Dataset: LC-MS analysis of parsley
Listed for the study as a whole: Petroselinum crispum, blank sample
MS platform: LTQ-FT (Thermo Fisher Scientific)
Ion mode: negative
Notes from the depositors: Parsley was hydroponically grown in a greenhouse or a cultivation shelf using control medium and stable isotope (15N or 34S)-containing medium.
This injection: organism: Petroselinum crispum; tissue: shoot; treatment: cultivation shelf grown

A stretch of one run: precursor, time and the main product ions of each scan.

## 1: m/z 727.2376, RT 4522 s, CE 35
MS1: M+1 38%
ion 256.1202: 31; ion 339.0960: 65
ion 341.1751: 129; ion 351.1600: 55
ion 353.2090: 130; ion 355.3374: 31
ion 371.1929: 120; ion 372.2863: 32
ion 395.2336: 150; ion 409.2245: 56
ion 415.2097: 33; ion 457.1975: 64
ion 489.2642: 57; ion 501.2100: 999
ion 502.3050: 237; ion 503.3408: 44
ion 515.3078: 90; ion 519.2335: 201
ion 520.3581: 78; ion 533.3224: 144
ion 534.1452: 36; ion 537.2896: 122
ion 551.2068: 919; ion 552.3138: 256
ion 683.2801: 91; ion 684.3024: 45
ion 709.2343: 116; ion 710.2453: 53

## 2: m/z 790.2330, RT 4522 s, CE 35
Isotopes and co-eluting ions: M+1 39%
ion 290.9809: 283; ion 327.3000: 163
ion 401.2606: 83; ion 403.4229: 111
ion 412.1279: 77; ion 413.2069: 158
ion 431.9605: 189; ion 455.9996: 112
ion 458.2319: 999; ion 459.3828: 544
ion 460.2302: 70; ion 601.8374: 197
ion 613.1140: 134; ion 645.2019: 70
ion 670.5231: 75; ion 674.6926: 93
ion 682.1984: 143; ion 693.9734: 85
ion 694.8738: 323; ion 698.7693: 78
ion 727.3792: 617; ion 743.5483: 253
ion 745.6089: 380; ion 753.4464: 83
ion 754.7948: 349; ion 759.1151: 77
ion 772.3284: 524; ion 772.9422: 145

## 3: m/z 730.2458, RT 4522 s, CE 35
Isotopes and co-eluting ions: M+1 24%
ion 257.2805: 136; ion 297.2967: 181
ion 328.0239: 135; ion 340.2145: 140
ion 353.1178: 158; ion 372.2990: 149
ion 400.0630: 209; ion 410.2546: 203
ion 456.0417: 142; ion 501.1282: 373
ion 502.2244: 676; ion 503.3298: 799
ion 504.2530: 790; ion 518.0986: 223
ion 519.4105: 173; ion 522.3130: 172
ion 534.2144: 133; ion 535.1191: 154
ion 539.3276: 172; ion 540.0984: 229
ion 553.1807: 721; ion 554.3591: 999
ion 629.3696: 130; ion 638.1673: 271
ion 683.5406: 190; ion 685.3915: 134
ion 686.4752: 415; ion 712.1890: 585

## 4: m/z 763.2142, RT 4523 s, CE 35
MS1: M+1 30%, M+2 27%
ion 441.2150: 79; ion 465.4239: 468
ion 473.4828: 48; ion 529.2647: 325
ion 553.5695: 203; ion 555.4929: 115
ion 569.6161: 999; ion 591.4916: 85
ion 599.3867: 59; ion 613.1826: 278
ion 613.8273: 57; ion 637.4575: 143
ion 645.6409: 147; ion 651.2776: 451
ion 660.4188: 86; ion 695.9916: 129
ion 709.4993: 152; ion 716.6566: 563
ion 719.0721: 600; ion 721.3865: 44
ion 727.1141: 250; ion 731.4642: 83
ion 733.1191: 143; ion 744.8087: 116
ion 745.6331: 249

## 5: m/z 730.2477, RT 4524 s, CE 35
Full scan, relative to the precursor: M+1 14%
ion 257.2625: 209; ion 312.2512: 135
ion 325.1078: 191; ion 342.0496: 174
ion 354.2456: 164; ion 356.0598: 151
ion 373.2233: 213; ion 396.2020: 128
ion 412.2203: 132; ion 460.3503: 107
ion 490.7324: 143; ion 501.4843: 237
ion 502.1558: 818; ion 503.2531: 786
ion 504.3302: 469; ion 518.2886: 150
ion 520.3850: 209; ion 521.3745: 230
ion 522.2909: 199; ion 536.2750: 121
ion 539.4814: 398; ion 552.3710: 353
ion 553.3373: 999; ion 554.3206: 790
ion 685.8940: 403; ion 693.6796: 147
ion 711.3956: 173; ion 712.2658: 430

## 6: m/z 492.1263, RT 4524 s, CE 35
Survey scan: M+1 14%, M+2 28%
ion 445.3876: 27; ion 454.1872: 398
ion 455.2909: 429; ion 456.2642: 999

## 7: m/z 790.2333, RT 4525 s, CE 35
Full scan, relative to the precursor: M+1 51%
ion 301.2305: 198; ion 394.0307: 231
ion 447.2830: 237; ion 457.4241: 321
ion 458.4744: 999; ion 459.4102: 943
ion 460.3216: 601; ion 461.3412: 487
ion 476.4717: 442; ion 477.1883: 143
ion 489.4647: 601; ion 501.5909: 294
ion 541.3751: 893; ion 551.4670: 347
ion 587.2932: 386; ion 604.3702: 436
ion 624.2155: 259; ion 694.8358: 138
ion 701.5794: 201; ion 714.4892: 315
ion 727.2086: 701; ion 743.8725: 176
ion 746.6348: 137; ion 751.4789: 351
ion 757.5417: 538; ion 761.3170: 250
ion 771.6166: 164; ion 772.6089: 397

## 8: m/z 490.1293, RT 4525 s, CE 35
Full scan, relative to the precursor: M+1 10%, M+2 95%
ion 454.2245: 999

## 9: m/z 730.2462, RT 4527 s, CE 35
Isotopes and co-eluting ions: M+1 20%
ion 311.1449: 186; ion 343.0137: 186
ion 351.1857: 116; ion 353.3610: 242
ion 354.1122: 178; ion 373.1762: 286
ion 397.2145: 143; ion 459.3646: 146
ion 460.4036: 133; ion 502.2697: 513
ion 503.3074: 984; ion 504.3576: 807
ion 505.3395: 163; ion 518.3267: 203
ion 520.1542: 225; ion 521.1227: 134
ion 522.2681: 388; ion 536.1588: 274
ion 539.2922: 131; ion 540.3693: 116
ion 549.7851: 142; ion 552.2622: 356
ion 553.2734: 605; ion 554.4379: 999
ion 644.4501: 117; ion 686.3217: 375
ion 711.2299: 200; ion 712.2543: 522

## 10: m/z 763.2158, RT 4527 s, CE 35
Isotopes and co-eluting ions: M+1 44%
ion 224.8304: 63; ion 278.3448: 223
ion 389.4736: 151; ion 432.2609: 272
ion 441.2421: 58; ion 527.8887: 449
ion 569.5352: 999; ion 575.3888: 443
ion 583.4387: 225; ion 605.6793: 98
ion 606.4798: 190; ion 619.3052: 123
ion 621.2155: 141; ion 635.5306: 102
ion 673.2029: 412; ion 677.3890: 97
ion 679.5276: 299; ion 700.3750: 205
ion 703.4742: 313; ion 705.1842: 200
ion 716.5752: 120; ion 719.3239: 199
ion 727.2397: 145; ion 731.3650: 97
ion 733.0665: 768; ion 741.2774: 323
ion 745.4246: 712; ion 748.1966: 63

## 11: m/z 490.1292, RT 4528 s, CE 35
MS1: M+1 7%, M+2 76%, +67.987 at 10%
ion 454.2326: 999

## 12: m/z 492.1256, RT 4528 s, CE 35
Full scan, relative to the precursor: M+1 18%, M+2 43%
ion 445.3377: 66; ion 454.2023: 447
ion 455.2369: 347; ion 456.2225: 999
ion 473.2938: 24

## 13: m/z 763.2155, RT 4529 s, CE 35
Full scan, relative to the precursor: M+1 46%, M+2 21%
ion 404.1479: 575; ion 440.8950: 232
ion 452.5167: 189; ion 455.5029: 136
ion 517.4737: 157; ion 556.7247: 165
ion 567.5881: 128; ion 569.2476: 600
ion 589.1870: 370; ion 599.3389: 644
ion 613.0985: 205; ion 617.0927: 231
ion 648.4745: 181; ion 649.5040: 358
ion 664.2090: 258; ion 673.1488: 131
ion 678.4632: 321; ion 699.6002: 309
ion 709.6426: 454; ion 716.3904: 402
ion 719.5375: 649; ion 725.6568: 568
ion 727.4138: 749; ion 733.4621: 213
ion 734.6904: 171; ion 744.3104: 999
ion 745.3736: 564; ion 754.1685: 376

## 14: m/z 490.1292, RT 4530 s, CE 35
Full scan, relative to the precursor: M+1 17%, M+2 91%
ion 452.3202: 36; ion 454.1934: 999

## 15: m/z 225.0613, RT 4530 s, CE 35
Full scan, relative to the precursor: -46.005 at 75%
ion 178.9621: 680; ion 181.0311: 29
ion 197.1339: 20; ion 207.0350: 999

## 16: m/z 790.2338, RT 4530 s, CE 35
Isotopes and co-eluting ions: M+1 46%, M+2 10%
ion 313.0542: 329; ion 399.1935: 73
ion 449.4114: 103; ion 458.4042: 92
ion 459.1987: 268; ion 465.4454: 75
ion 479.2963: 289; ion 496.7216: 73
ion 503.0245: 81; ion 572.5919: 107
ion 581.2175: 181; ion 603.5706: 160
ion 619.3389: 73; ion 657.4718: 89
ion 677.4907: 92; ion 690.4688: 110
ion 715.4848: 201; ion 722.8439: 72
ion 727.1122: 213; ion 728.3407: 305
ion 730.4932: 134; ion 740.7803: 118
ion 745.2906: 191; ion 752.5859: 234
ion 755.7079: 81; ion 759.4254: 999
ion 772.9085: 198; ion 773.6942: 250

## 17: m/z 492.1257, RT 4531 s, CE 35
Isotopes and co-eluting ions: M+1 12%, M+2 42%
ion 446.7420: 28; ion 454.1779: 503
ion 455.4363: 432; ion 456.2766: 999

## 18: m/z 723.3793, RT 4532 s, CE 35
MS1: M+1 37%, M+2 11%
ion 305.2958: 51; ion 378.1130: 30
ion 397.3367: 111; ion 408.9503: 23
ion 419.0358: 22; ion 459.2738: 30
ion 560.4317: 29; ion 592.2803: 37
ion 597.5339: 106; ion 640.5347: 30
ion 655.5782: 28; ion 669.5525: 27
ion 677.3664: 999; ion 679.1409: 35
ion 703.1760: 33; ion 705.5662: 71

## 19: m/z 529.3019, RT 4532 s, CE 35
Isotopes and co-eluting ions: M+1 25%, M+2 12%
ion 206.9825: 999; ion 241.1199: 56
ion 269.7038: 100; ion 279.2996: 68
ion 280.9079: 127; ion 293.3517: 65
ion 311.0341: 78; ion 339.1829: 73
ion 349.9688: 146; ion 359.3934: 64
ion 380.1434: 136; ion 387.0781: 76
ion 393.4153: 153; ion 426.4595: 118
ion 455.1627: 54; ion 465.1353: 63
ion 466.3140: 48; ion 467.3298: 149
ion 469.4919: 122; ion 471.0809: 97
ion 482.6776: 59; ion 485.4132: 285
ion 486.6906: 56; ion 492.4653: 60
ion 493.3544: 139; ion 494.1330: 186
ion 509.4940: 120; ion 512.2632: 42

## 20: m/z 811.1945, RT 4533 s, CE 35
ion 725.4166: 21; ion 765.3589: 999
ion 767.4626: 22; ion 775.6044: 20
ion 792.4279: 61; ion 793.6451: 29

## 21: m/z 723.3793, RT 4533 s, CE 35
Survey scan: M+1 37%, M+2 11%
ion 269.8170: 107; ion 397.4001: 51
ion 398.4446: 64; ion 457.0973: 121
ion 468.3497: 74; ion 480.5562: 32
ion 492.2717: 36; ion 493.2083: 27
ion 548.1680: 89; ion 549.3923: 42
ion 608.7197: 26; ion 629.3474: 25
ion 635.2950: 38; ion 638.7629: 63
ion 650.4904: 123; ion 660.8736: 88
ion 661.5196: 71; ion 664.5162: 999
ion 677.1940: 77; ion 678.3226: 928
ion 688.3253: 31; ion 689.0954: 64
ion 694.0678: 26; ion 696.2713: 25
ion 702.4705: 57; ion 704.9362: 98
ion 706.1482: 145; ion 706.8312: 119

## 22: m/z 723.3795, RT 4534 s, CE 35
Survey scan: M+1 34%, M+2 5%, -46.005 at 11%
ion 255.2752: 35; ion 397.0684: 112
ion 603.2689: 23; ion 677.2513: 999
ion 705.2163: 41

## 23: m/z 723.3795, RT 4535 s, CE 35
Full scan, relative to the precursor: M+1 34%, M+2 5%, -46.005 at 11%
ion 393.3351: 48; ion 412.8768: 61
ion 415.9500: 37; ion 444.4316: 57
ion 455.0743: 20; ion 520.4013: 22
ion 541.4073: 22; ion 554.5002: 40
ion 584.8478: 62; ion 603.6926: 48
ion 604.4221: 25; ion 619.2623: 26
ion 640.0463: 44; ion 660.2896: 155
ion 664.5789: 456; ion 676.5267: 45
ion 677.3071: 999; ion 678.3173: 878
ion 679.5049: 35; ion 680.9520: 20
ion 688.5087: 55; ion 705.5142: 217
ion 706.3106: 73

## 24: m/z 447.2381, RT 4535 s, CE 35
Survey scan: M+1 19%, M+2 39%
ion 144.9727: 147; ion 279.2660: 26
ion 301.2651: 999; ion 429.2610: 30

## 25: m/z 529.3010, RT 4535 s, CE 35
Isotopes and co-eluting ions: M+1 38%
ion 181.1657: 94; ion 205.1546: 94
ion 207.1385: 999; ion 209.2234: 170
ion 212.1230: 88; ion 241.1592: 93
ion 243.2258: 296; ion 255.3109: 118
ion 276.0591: 281; ion 282.9938: 126
ion 309.7350: 174; ion 327.3087: 347
ion 371.0681: 179; ion 381.1600: 144
ion 443.1624: 89; ion 445.1357: 152
ion 455.4645: 173; ion 461.1506: 81
ion 465.3152: 410; ion 466.4936: 173
ion 475.1843: 107; ion 483.0887: 319
ion 485.3619: 929; ion 494.0081: 315
ion 497.1484: 95; ion 499.7307: 383
ion 510.8126: 373; ion 514.4730: 169

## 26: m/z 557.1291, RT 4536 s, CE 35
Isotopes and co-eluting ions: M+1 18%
ion 268.8942: 33; ion 284.1536: 33
ion 329.0779: 24; ion 342.0531: 26
ion 349.2057: 64; ion 372.3373: 37
ion 413.4113: 37; ion 419.6516: 38
ion 435.5131: 27; ion 459.9987: 21
ion 467.3311: 34; ion 469.3339: 40
ion 471.1242: 53; ion 485.3180: 49
ion 489.2285: 83; ion 512.1716: 41
ion 513.2775: 999; ion 518.9014: 23
ion 520.4229: 29; ion 521.2889: 47
ion 539.4294: 61

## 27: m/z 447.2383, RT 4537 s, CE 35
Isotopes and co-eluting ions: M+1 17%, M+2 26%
ion 144.9257: 145; ion 283.2760: 76
ion 301.2670: 999; ion 429.2922: 21

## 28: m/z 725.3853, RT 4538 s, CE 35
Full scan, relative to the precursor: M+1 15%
ion 249.1243: 44; ion 312.7986: 38
ion 363.1397: 39; ion 367.1278: 59
ion 385.2368: 77; ion 397.1638: 84
ion 398.1760: 30; ion 399.1865: 39
ion 409.3564: 36; ion 455.2069: 44
ion 471.0974: 60; ion 489.5291: 26
ion 569.4197: 28; ion 606.3913: 29
ion 621.5556: 85; ion 639.4171: 63
ion 641.0220: 27; ion 664.5421: 999
ion 665.5280: 433; ion 666.2645: 109
ion 677.4422: 55; ion 678.3214: 342
ion 679.2316: 734; ion 681.2569: 203
ion 698.6310: 44; ion 707.1906: 153
ion 707.8280: 49; ion 709.6005: 49

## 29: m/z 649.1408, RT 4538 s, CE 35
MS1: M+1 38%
ion 186.0223: 41; ion 223.2509: 34
ion 230.8840: 66; ion 260.8936: 76
ion 269.2636: 37; ion 325.1655: 25
ion 339.1345: 34; ion 447.4260: 132
ion 448.4575: 34; ion 462.5303: 47
ion 465.2725: 43; ion 473.1174: 30
ion 479.7889: 79; ion 485.3923: 55
ion 539.5576: 28; ion 544.4647: 32
ion 545.4271: 44; ion 549.1818: 53
ion 569.7690: 142; ion 595.3267: 27
ion 604.1311: 116; ion 605.1937: 112
ion 606.2411: 999; ion 617.5912: 82
ion 625.0814: 86; ion 631.2717: 79
ion 632.3282: 220; ion 642.2420: 45

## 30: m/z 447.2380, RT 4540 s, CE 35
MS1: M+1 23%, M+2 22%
ion 144.9401: 146; ion 283.2977: 74
ion 301.2498: 999

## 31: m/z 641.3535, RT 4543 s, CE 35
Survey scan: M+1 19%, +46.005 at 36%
ion 274.9027: 33; ion 387.2122: 35
ion 429.2830: 51; ion 447.5073: 27
ion 545.3132: 22; ion 595.1710: 31
ion 597.2595: 34; ion 609.4711: 33
ion 623.4883: 999

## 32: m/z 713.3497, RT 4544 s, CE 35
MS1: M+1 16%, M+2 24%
ion 305.3107: 62; ion 307.3056: 24
ion 365.0951: 29; ion 397.2097: 999
ion 415.2543: 248; ion 445.3278: 39
ion 457.2698: 28; ion 459.0757: 34
ion 604.2726: 93; ion 608.8897: 21
ion 630.7394: 32; ion 649.1623: 54
ion 666.3735: 53; ion 669.1560: 64
ion 677.3782: 442; ion 695.5214: 22

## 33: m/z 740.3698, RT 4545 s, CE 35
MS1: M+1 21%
ion 327.2952: 838; ion 443.7593: 103
ion 449.4787: 168; ion 489.4039: 90
ion 517.3204: 96; ion 528.3678: 324
ion 551.4521: 512; ion 569.4526: 200
ion 583.0093: 486; ion 584.7986: 478
ion 608.6409: 727; ion 642.5960: 168
ion 653.4644: 115; ion 655.7021: 284
ion 662.9116: 362; ion 677.5516: 381
ion 692.9077: 78; ion 694.4901: 999
ion 696.5425: 141; ion 698.9393: 116
ion 702.1381: 226; ion 704.1036: 508
ion 711.9854: 230; ion 717.7703: 167
ion 721.0657: 622; ion 722.2537: 645

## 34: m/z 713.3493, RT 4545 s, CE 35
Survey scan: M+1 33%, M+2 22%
ion 235.0515: 34; ion 245.1695: 21
ion 290.0567: 72; ion 305.1415: 71
ion 353.9264: 27; ion 397.2546: 999
ion 415.2100: 257; ion 460.1754: 20
ion 537.4598: 22; ion 555.0629: 23
ion 566.2029: 31; ion 595.5134: 21
ion 609.4053: 34; ion 648.2562: 28
ion 649.0425: 42; ion 666.9882: 28
ion 676.9102: 59; ion 677.5412: 300
ion 694.2849: 54; ion 695.3195: 80

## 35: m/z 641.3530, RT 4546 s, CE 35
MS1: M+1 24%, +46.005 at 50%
ion 211.2659: 34; ion 387.3988: 49
ion 545.0781: 26; ion 565.5602: 66
ion 595.4168: 48; ion 597.2881: 61
ion 623.5036: 999

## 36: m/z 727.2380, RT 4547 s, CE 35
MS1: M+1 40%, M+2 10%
ion 297.2013: 80; ion 309.1822: 54
ion 311.2645: 52; ion 341.2368: 82
ion 353.0910: 251; ion 355.2343: 65
ion 371.1481: 75; ion 395.2686: 166
ion 398.9857: 92; ion 409.2139: 82
ion 415.3848: 54; ion 419.3453: 44
ion 457.3941: 56; ion 489.3411: 80
ion 501.2917: 999; ion 503.3970: 46
ion 515.2228: 119; ion 519.2156: 288
ion 533.3752: 89; ion 537.3018: 131
ion 551.3409: 933; ion 666.5200: 77
ion 667.4551: 49; ion 678.3611: 137
ion 679.7396: 162; ion 680.4291: 930
ion 683.3220: 140; ion 709.2854: 211

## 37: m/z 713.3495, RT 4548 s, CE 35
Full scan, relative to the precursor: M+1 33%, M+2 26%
ion 305.1144: 27; ion 383.4368: 42
ion 385.2486: 26; ion 397.2383: 999
ion 415.2947: 216; ion 446.3454: 20
ion 547.1662: 25; ion 582.2373: 23
ion 599.0984: 45; ion 667.3997: 53
ion 677.2661: 309; ion 681.4623: 41
ion 695.2277: 40; ion 698.7582: 23

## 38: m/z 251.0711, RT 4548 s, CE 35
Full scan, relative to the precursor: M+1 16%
ion 124.8682: 24; ion 149.0928: 35
ion 159.0755: 32; ion 174.1978: 36
ion 175.1073: 71; ion 179.1003: 50
ion 179.9994: 155; ion 195.2139: 71
ion 196.1630: 50; ion 205.1263: 138
ion 206.2539: 209; ion 207.1604: 999
ion 208.0428: 150; ion 209.0003: 167
ion 215.0264: 69; ion 222.1051: 175
ion 223.0372: 478; ion 233.1195: 465

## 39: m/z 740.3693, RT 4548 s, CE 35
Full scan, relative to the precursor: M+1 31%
ion 304.3123: 486; ion 423.1032: 704
ion 434.2460: 198; ion 489.4111: 639
ion 508.1725: 388; ion 545.4716: 211
ion 567.5142: 304; ion 587.6013: 760
ion 612.6087: 623; ion 623.1911: 610
ion 672.2786: 264; ion 694.5054: 172
ion 721.8831: 328; ion 722.6086: 999

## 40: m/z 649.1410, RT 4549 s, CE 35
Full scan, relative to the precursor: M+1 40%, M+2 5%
ion 186.8762: 23; ion 225.1702: 28
ion 253.2354: 29; ion 286.9144: 23
ion 335.1982: 25; ion 351.3577: 26
ion 451.4245: 57; ion 458.0269: 37
ion 505.5781: 57; ion 506.9332: 33
ion 539.3381: 21; ion 549.4778: 21
ion 557.1473: 25; ion 569.8918: 45
ion 571.5386: 32; ion 574.7413: 57
ion 595.2508: 44; ion 602.6993: 55
ion 603.3848: 83; ion 605.2382: 999
ion 610.2687: 91; ion 612.5546: 80
ion 631.4458: 42

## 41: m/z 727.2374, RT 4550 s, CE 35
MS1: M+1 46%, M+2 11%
ion 256.1413: 75; ion 295.3590: 48
ion 311.0378: 50; ion 323.3385: 71
ion 326.9763: 66; ion 340.2499: 45
ion 341.1130: 67; ion 351.3064: 60
ion 353.1546: 58; ion 368.2057: 44
ion 371.0625: 126; ion 395.1368: 86
ion 457.2212: 158; ion 467.2489: 44
ion 501.2000: 999; ion 503.2723: 105
ion 515.3345: 183; ion 519.3013: 179
ion 533.2542: 81; ion 537.4180: 101
ion 551.3045: 989; ion 643.1858: 139
ion 667.5998: 71; ion 680.1417: 919
ion 680.8835: 62; ion 683.2496: 125
ion 709.2563: 167; ion 716.9999: 46

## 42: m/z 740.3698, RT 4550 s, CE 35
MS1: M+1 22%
ion 416.2871: 76; ion 443.5359: 250
ion 459.3332: 87; ion 521.5289: 308
ion 523.1560: 50; ion 524.3976: 187
ion 553.5486: 86; ion 598.3521: 61
ion 655.9855: 222; ion 660.1705: 50
ion 680.7729: 298; ion 694.2336: 999
ion 696.1728: 66; ion 711.4091: 344
ion 722.5622: 720; ion 730.6325: 115

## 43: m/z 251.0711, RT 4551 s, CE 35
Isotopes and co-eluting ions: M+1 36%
ion 85.0608: 126; ion 137.0163: 89
ion 149.1611: 56; ion 151.9620: 63
ion 154.8349: 114; ion 170.0763: 63
ion 179.1205: 57; ion 181.1578: 57
ion 190.9667: 91; ion 193.1626: 120
ion 194.2454: 104; ion 195.2041: 154
ion 206.1656: 553; ion 208.1614: 462
ion 209.1387: 563; ion 210.0902: 107
ion 219.1243: 97; ion 221.9478: 647
ion 223.1299: 999; ion 233.0730: 874
ion 235.1796: 528

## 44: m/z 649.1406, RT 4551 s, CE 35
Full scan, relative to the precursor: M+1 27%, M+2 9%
ion 191.1644: 50; ion 229.0496: 63
ion 247.1922: 23; ion 296.1375: 28
ion 333.1862: 29; ion 339.1968: 42
ion 353.3260: 49; ion 406.0521: 37
ion 461.5350: 38; ion 477.7543: 27
ion 485.5024: 32; ion 487.2239: 67
ion 491.2277: 75; ion 501.2625: 70
ion 503.5060: 77; ion 525.3060: 51
ion 549.5673: 135; ion 562.7263: 82
ion 588.4579: 38; ion 589.4997: 23
ion 595.8504: 40; ion 603.1701: 78
ion 605.3137: 999; ion 613.9535: 35
ion 616.4304: 42; ion 630.4188: 101
ion 631.1579: 110

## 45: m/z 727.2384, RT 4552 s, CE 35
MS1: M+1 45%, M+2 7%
ion 255.1628: 44; ion 311.2294: 35
ion 339.0037: 52; ion 340.9516: 41
ion 353.2889: 78; ion 367.2535: 58
ion 371.2697: 45; ion 395.2466: 131
ion 457.3474: 61; ion 475.9927: 87
ion 489.4570: 144; ion 501.3138: 741
ion 503.1902: 53; ion 515.4252: 73
ion 519.1932: 243; ion 533.2769: 89
ion 537.3760: 76; ion 551.2676: 999
ion 617.8210: 38; ion 680.3445: 747
ion 683.3738: 155; ion 691.2629: 74
ion 695.3775: 53; ion 697.9534: 40
ion 699.2817: 45; ion 703.9731: 74
ion 708.3082: 67; ion 709.2067: 61

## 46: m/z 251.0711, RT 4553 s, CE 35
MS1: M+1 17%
ion 84.8918: 162; ion 89.1048: 104
ion 159.0897: 39; ion 161.1543: 118
ion 163.1529: 113; ion 164.0849: 52
ion 165.1797: 121; ion 176.9950: 111
ion 179.1240: 56; ion 181.0968: 48
ion 192.1590: 41; ion 193.1511: 90
ion 195.0681: 159; ion 205.0801: 242
ion 206.1396: 281; ion 207.1522: 999
ion 208.1534: 541; ion 209.1732: 515
ion 215.2248: 203; ion 223.1375: 608
ion 232.1996: 214; ion 233.1502: 538
ion 234.8928: 88

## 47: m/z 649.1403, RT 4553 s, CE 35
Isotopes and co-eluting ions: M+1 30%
ion 317.1326: 34; ion 335.0758: 69
ion 341.3267: 35; ion 447.4520: 25
ion 464.3126: 24; ion 537.2512: 21
ion 581.2546: 33; ion 593.5730: 43
ion 602.8121: 56; ion 605.2726: 999
ion 606.2963: 29; ion 607.7643: 58
ion 609.0053: 28; ion 610.6810: 29
ion 613.3041: 45; ion 617.2794: 41
ion 622.4183: 26; ion 630.4926: 29
ion 631.4094: 93

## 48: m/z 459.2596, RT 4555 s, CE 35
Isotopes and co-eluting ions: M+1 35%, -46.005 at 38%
ion 249.2547: 186; ion 413.1291: 999
ion 441.2300: 20

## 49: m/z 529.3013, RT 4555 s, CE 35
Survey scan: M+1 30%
ion 207.0610: 999; ion 247.2736: 75
ion 275.3105: 350; ion 282.8265: 91
ion 293.2822: 635; ion 304.3185: 75
ion 369.1607: 81; ion 375.3947: 50
ion 400.1226: 65; ion 418.2390: 83
ion 433.3594: 75; ion 437.2854: 113
ion 443.1465: 647; ion 455.3234: 173
ion 457.3200: 79; ion 464.7199: 37
ion 466.8843: 109; ion 472.1279: 122
ion 479.5799: 65; ion 482.5789: 103
ion 483.1844: 480; ion 485.2813: 114
ion 493.2330: 255; ion 494.3350: 120
ion 499.5700: 66; ion 506.5579: 73
ion 509.0163: 314; ion 511.5565: 703

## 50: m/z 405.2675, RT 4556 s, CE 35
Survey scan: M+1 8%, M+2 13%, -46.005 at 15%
ion 341.2904: 229; ion 343.2670: 26
ion 359.1855: 999; ion 361.1026: 31
ion 387.2974: 160

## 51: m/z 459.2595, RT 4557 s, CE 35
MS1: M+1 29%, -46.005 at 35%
ion 249.1960: 246; ion 413.1063: 999
ion 415.3384: 23; ion 441.3762: 22
